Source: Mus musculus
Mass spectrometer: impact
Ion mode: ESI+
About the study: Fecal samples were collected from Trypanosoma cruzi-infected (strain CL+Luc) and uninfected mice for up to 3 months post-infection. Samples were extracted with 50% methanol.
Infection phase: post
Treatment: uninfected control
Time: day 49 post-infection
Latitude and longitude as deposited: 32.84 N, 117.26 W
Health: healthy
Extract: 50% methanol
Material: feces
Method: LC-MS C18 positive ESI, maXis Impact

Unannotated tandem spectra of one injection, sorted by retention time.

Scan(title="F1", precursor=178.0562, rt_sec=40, ions={70.0691: 178, 81.0372: 108, 84.0846: 138, 91.0591: 55, 104.0541: 91, 105.0478: 46, 106.0364: 36, 108.0482: 68, 109.0308: 29, 110.0763: 37, 113.0753: 52, 115.0580: 95, 117.0613: 77, 120.0842: 44, 130.0904: 38, 132.0488: 164, 132.0841: 75, 133.0526: 47, 135.0984: 31, 136.0422: 42, 142.0680: 32, 150.0588: 1000, 151.0618: 77, 159.0730: 49, 160.0810: 261, 161.0792: 49, 162.0565: 68, 178.0554: 42})

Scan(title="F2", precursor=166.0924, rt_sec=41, ions={77.0436: 47, 79.0592: 45, 84.9640: 10, 91.0585: 69, 93.0742: 63, 95.0532: 50, 103.0582: 721, 104.0577: 62, 105.0493: 117, 107.0531: 28, 116.0386: 13, 116.0516: 14, 118.0689: 19, 119.0768: 21, 120.0845: 1000, 121.0873: 59, 131.0410: 11, 132.0484: 14, 133.0563: 50, 144.0327: 10, 159.0345: 35, 160.0412: 20})

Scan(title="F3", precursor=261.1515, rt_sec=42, ions={72.0861: 47, 84.0487: 248, 84.0851: 751, 85.0332: 47, 86.1012: 1000, 87.1029: 56, 102.0583: 176, 110.0753: 80, 129.1069: 82, 130.0534: 265, 130.0900: 226, 136.0782: 57, 142.0938: 61, 144.1062: 44, 147.1163: 102, 148.0648: 255, 156.1072: 51, 160.0848: 42, 162.0559: 57, 168.1055: 84, 170.0895: 74, 175.1231: 56, 184.0714: 54, 188.0402: 60, 195.1161: 126, 213.1255: 141, 236.0452: 61, 254.0402: 45})

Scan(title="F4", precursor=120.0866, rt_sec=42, ions={77.0425: 384, 91.0586: 517, 93.0746: 46, 95.0527: 337, 102.0508: 63, 103.0581: 1000, 104.0583: 95, 105.0490: 957, 106.0534: 64, 118.0692: 101, 120.0854: 188})

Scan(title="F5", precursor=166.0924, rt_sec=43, ions={77.0435: 43, 79.0590: 45, 91.0585: 78, 93.0741: 63, 95.0530: 42, 102.0502: 13, 103.0581: 740, 104.0608: 54, 105.0488: 112, 107.0531: 25, 118.0686: 18, 119.0763: 20, 120.0844: 1000, 121.0875: 69, 133.0555: 15, 159.0350: 10})

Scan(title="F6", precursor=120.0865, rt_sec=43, ions={77.0431: 255, 78.0485: 29, 91.0590: 509, 92.0598: 24, 93.0604: 31, 93.0761: 21, 95.0532: 263, 96.0564: 22, 102.0504: 98, 103.0582: 1000, 104.0613: 103, 105.0485: 774, 106.0489: 75, 118.0678: 95, 120.0847: 280})

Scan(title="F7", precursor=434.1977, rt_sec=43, ions={86.0993: 76, 112.0426: 122, 120.0845: 94, 127.0900: 376, 137.0478: 316, 147.1161: 97, 151.0902: 103, 159.0621: 111, 162.0593: 208, 169.0999: 1000, 183.1155: 166, 201.0719: 596, 202.0756: 109, 218.0976: 101, 235.0590: 120, 240.1742: 142, 257.1993: 168, 272.1440: 210, 289.1709: 131, 304.1174: 125, 306.1333: 200, 323.1580: 289, 347.1577: 96, 374.1697: 153, 375.1609: 100, 392.1795: 454, 416.1798: 291, 417.1675: 155})

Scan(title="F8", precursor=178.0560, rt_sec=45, ions={70.0703: 135, 81.0386: 96, 84.0853: 95, 95.0535: 49, 98.0635: 50, 103.0579: 53, 104.0522: 97, 105.0566: 50, 105.0726: 46, 106.0331: 64, 109.0317: 51, 115.0581: 168, 117.0595: 107, 120.0857: 49, 131.0738: 68, 132.0480: 178, 132.0846: 176, 133.0544: 118, 136.0425: 60, 142.0695: 91, 143.0743: 68, 144.0496: 55, 150.0587: 1000, 151.0616: 73, 159.0716: 144, 160.0793: 683, 161.0788: 52, 178.0526: 80})

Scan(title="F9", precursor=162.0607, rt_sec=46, ions={77.0424: 56, 79.0591: 150, 89.0424: 514, 90.0391: 34, 91.0571: 106, 95.0541: 66, 103.0576: 204, 104.0532: 126, 105.0505: 146, 106.0691: 183, 107.0529: 309, 114.0371: 40, 115.0520: 43, 116.0530: 1000, 117.0396: 38, 117.0590: 178, 120.0846: 204, 132.0472: 103, 133.0552: 256, 134.0632: 547, 135.0667: 39, 144.0495: 415, 145.0516: 40, 149.0485: 32, 159.0343: 86, 160.0395: 34, 160.0785: 54, 162.0581: 467})

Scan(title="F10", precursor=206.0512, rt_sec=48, ions={79.0599: 30, 84.0845: 63, 89.0424: 33, 91.0571: 49, 106.0678: 165, 107.0533: 133, 116.0529: 573, 117.0598: 66, 119.0462: 51, 120.0577: 38, 120.0820: 70, 132.0838: 39, 133.0567: 59, 134.0631: 646, 144.0480: 407, 160.0437: 49, 162.0578: 1000, 163.0624: 66, 172.0538: 31})

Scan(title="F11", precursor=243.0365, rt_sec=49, ions={84.0849: 68, 104.0533: 47, 110.0752: 42, 116.0533: 123, 120.0841: 85, 132.0486: 74, 133.0521: 45, 134.0629: 276, 144.0490: 102, 150.0574: 144, 151.0614: 115, 160.0405: 41, 162.0276: 47, 162.0582: 1000, 163.0615: 112, 172.0103: 86, 178.0516: 61, 185.0438: 45, 188.0373: 117, 190.0216: 143, 192.0518: 44, 194.0368: 47, 208.0311: 154, 218.0167: 39, 226.0402: 103, 236.0257: 63, 238.0046: 81, 238.0583: 46})

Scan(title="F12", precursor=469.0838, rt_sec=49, ions={150.0584: 56, 156.0799: 41, 162.0577: 592, 163.0622: 113, 178.0533: 58, 199.0437: 143, 208.0474: 222, 222.0279: 53, 238.0037: 47, 240.0444: 43, 243.0305: 60, 246.0384: 1000, 247.0427: 121, 264.0378: 987, 265.0388: 205, 266.0348: 133, 280.0169: 54, 282.0515: 90, 306.0472: 60, 324.0583: 55, 365.0670: 89, 366.0665: 71, 367.0457: 262, 368.0435: 111, 369.0376: 45, 383.0259: 61, 383.0716: 42, 385.0564: 41})

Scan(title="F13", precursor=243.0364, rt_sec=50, ions={84.0846: 100, 116.0511: 75, 120.0851: 174, 127.0543: 83, 129.1070: 52, 132.0479: 71, 133.0550: 74, 134.0640: 296, 144.0510: 86, 150.0592: 204, 151.0620: 280, 152.0744: 59, 161.0520: 63, 162.0581: 1000, 163.0624: 122, 172.0123: 59, 176.0274: 52, 178.0517: 106, 188.0358: 123, 190.0189: 96, 194.0350: 55, 199.0421: 75, 200.0051: 57, 204.0264: 59, 208.0326: 163, 222.0279: 62, 226.0427: 101, 236.0273: 57})

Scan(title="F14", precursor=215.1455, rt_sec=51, ions={70.0701: 307, 72.0852: 376, 84.0833: 105, 86.1013: 62, 95.0647: 37, 116.0736: 1000, 125.0728: 51})

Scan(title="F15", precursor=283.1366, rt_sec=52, ions={74.0660: 71, 84.0855: 127, 103.0588: 110, 110.0720: 65, 118.0684: 106, 120.0841: 1000, 121.0873: 89, 123.0462: 109, 130.0718: 53, 130.0890: 66, 132.0860: 62, 134.0639: 75, 134.1000: 51, 136.0791: 394, 143.0767: 44, 144.0834: 78, 146.0624: 325, 147.0679: 42, 152.0619: 107, 153.0445: 129, 159.0954: 105, 165.0580: 224, 176.1132: 43, 182.0851: 132, 188.0726: 247, 235.1431: 46, 240.0288: 47, 281.1496: 71})

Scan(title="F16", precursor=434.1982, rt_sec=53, ions={72.0850: 92, 112.1155: 78, 120.0840: 97, 127.0903: 442, 159.0619: 133, 166.0903: 87, 169.1003: 1000, 170.1028: 89, 183.1166: 118, 198.1620: 82, 201.0720: 754, 215.0877: 84, 218.0979: 83, 235.0596: 148, 240.1737: 136, 257.1996: 178, 266.1018: 73, 272.1445: 169, 289.1723: 166, 304.1165: 100, 306.1323: 156, 323.1585: 366, 374.1698: 163, 375.1594: 91, 392.1806: 376, 393.1853: 82, 416.1797: 206, 417.1655: 115})

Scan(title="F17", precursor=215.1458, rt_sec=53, ions={70.0708: 345, 72.0854: 241, 84.0840: 56, 84.9643: 71, 86.1030: 39, 116.0742: 1000, 125.0754: 92, 130.0679: 38, 130.0925: 44, 169.0617: 51})

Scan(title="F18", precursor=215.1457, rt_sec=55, ions={70.0703: 225, 72.0858: 254, 84.9664: 34, 110.0751: 58, 116.0741: 1000, 125.0743: 90, 169.0642: 45})

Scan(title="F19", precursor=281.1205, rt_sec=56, ions={70.0708: 63, 84.0842: 113, 86.1003: 35, 103.0572: 67, 110.0732: 64, 118.0676: 40, 120.0844: 1000, 121.0876: 77, 127.0521: 41, 129.1038: 53, 130.0696: 74, 130.0928: 65, 134.0631: 98, 136.0755: 90, 146.0621: 79, 147.0472: 41, 147.1171: 55, 151.1261: 206, 156.0792: 45, 157.0817: 36, 158.0645: 46, 176.0759: 52, 178.0987: 47, 188.0722: 37, 219.1882: 52, 235.1464: 91, 235.1814: 472, 236.1880: 84})

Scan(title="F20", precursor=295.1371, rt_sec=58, ions={72.0825: 23, 84.0490: 40, 84.0851: 87, 86.1006: 17, 95.0532: 20, 103.0587: 104, 105.0514: 24, 107.0514: 22, 114.0699: 26, 120.0521: 17, 120.0845: 1000, 121.0884: 84, 129.1040: 32, 130.0548: 53, 130.0893: 54, 147.0642: 19, 147.1160: 34, 149.0239: 20, 149.0638: 35, 152.0615: 26, 158.0600: 19, 161.0746: 20, 162.0578: 46, 163.0923: 19, 175.1260: 16, 206.1214: 159, 207.1232: 46, 293.1537: 18})

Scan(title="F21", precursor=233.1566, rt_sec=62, ions={72.0871: 47, 74.0652: 1000, 75.0675: 66, 84.0493: 104, 84.0854: 138, 86.1009: 831, 87.0989: 58, 101.0745: 46, 107.0515: 51, 110.0749: 102, 113.0734: 44, 115.0576: 44, 117.0667: 41, 120.0842: 69, 126.1328: 39, 130.0665: 73, 130.0912: 114, 132.1056: 484, 142.1268: 118, 145.0735: 37, 158.0633: 62, 158.1014: 45, 169.1373: 134, 187.1458: 215})

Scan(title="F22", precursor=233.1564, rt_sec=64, ions={74.0650: 894, 75.0683: 63, 84.0486: 89, 84.0846: 152, 86.1010: 1000, 87.1054: 35, 105.0745: 34, 110.0708: 49, 120.0852: 83, 130.0912: 40, 132.1058: 279, 136.0736: 40, 141.1431: 35, 142.1252: 177, 169.1370: 89, 187.1474: 145, 233.1562: 39})

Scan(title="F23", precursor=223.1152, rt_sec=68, ions={84.0830: 59, 91.0592: 49, 93.0751: 73, 103.0580: 141, 107.0563: 49, 108.0725: 81, 120.0848: 1000, 121.0892: 106, 128.0522: 200, 130.0668: 104, 130.0940: 49, 132.0473: 187, 146.0628: 532, 148.0424: 53, 148.0815: 54, 158.0661: 54, 162.0591: 128, 185.0850: 105, 186.0912: 132})

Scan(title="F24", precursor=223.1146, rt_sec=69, ions={103.0578: 247, 107.0524: 53, 108.0723: 96, 118.0677: 72, 120.0846: 1000, 121.0858: 99, 123.0491: 66, 128.0542: 102, 130.0694: 47, 135.0970: 42, 137.0276: 51, 141.9642: 42, 146.0634: 422, 158.0627: 49, 160.1019: 102, 185.0861: 63, 186.0943: 103})

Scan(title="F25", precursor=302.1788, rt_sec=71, ions={70.0693: 169, 84.0853: 80, 86.1011: 317, 88.0442: 65, 101.0748: 66, 107.0649: 152, 108.0721: 357, 127.0548: 213, 130.0896: 65, 132.1068: 114, 146.0645: 69, 147.1152: 72, 157.1023: 125, 158.0745: 70, 183.1161: 79, 185.0851: 383, 186.0632: 66, 186.0933: 1000, 187.0934: 134, 187.1480: 100, 204.0378: 86, 209.9872: 95, 215.1423: 235, 219.0468: 106, 219.9737: 95, 221.0601: 398, 223.0594: 220, 237.9829: 107})

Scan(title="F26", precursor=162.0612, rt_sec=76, ions={65.0434: 62, 72.0854: 65, 80.0545: 72, 89.0420: 62, 93.0387: 82, 94.0463: 74, 116.0522: 147, 117.0618: 107, 122.0398: 57, 128.0527: 66, 134.0638: 1000, 137.0643: 205, 144.0478: 177, 146.0638: 62})

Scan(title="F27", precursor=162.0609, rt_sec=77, ions={89.0435: 49, 93.0374: 121, 94.0455: 118, 97.9732: 45, 106.0675: 75, 116.0543: 214, 117.0609: 174, 122.0391: 129, 128.0539: 92, 134.0636: 1000, 135.0642: 54, 137.0635: 261, 144.0468: 111, 145.0551: 102})

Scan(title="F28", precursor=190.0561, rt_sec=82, ions={91.0592: 213, 105.0464: 122, 117.0591: 198, 118.0680: 336, 128.0534: 1000, 129.0539: 138, 144.0486: 52, 146.0638: 846, 147.0675: 115, 148.0434: 94})

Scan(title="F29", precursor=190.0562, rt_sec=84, ions={91.0590: 208, 103.0582: 119, 105.0479: 101, 115.0604: 52, 117.0594: 158, 118.0683: 260, 128.0531: 1000, 129.0500: 123, 146.0631: 750, 147.0629: 54})

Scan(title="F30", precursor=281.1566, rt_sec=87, ions={70.0693: 39, 72.0864: 524, 84.0492: 52, 84.0858: 48, 86.1032: 54, 91.0591: 50, 95.0539: 57, 119.0538: 235, 123.0493: 210, 130.0892: 40, 134.0632: 165, 136.0790: 1000, 137.0617: 48, 137.0829: 91, 141.1107: 39, 147.0468: 105, 148.0790: 38, 150.0805: 52, 165.0562: 341, 166.0600: 66, 182.0831: 212, 215.1411: 67, 221.1304: 41, 222.0107: 48, 235.1467: 244, 281.1526: 254})
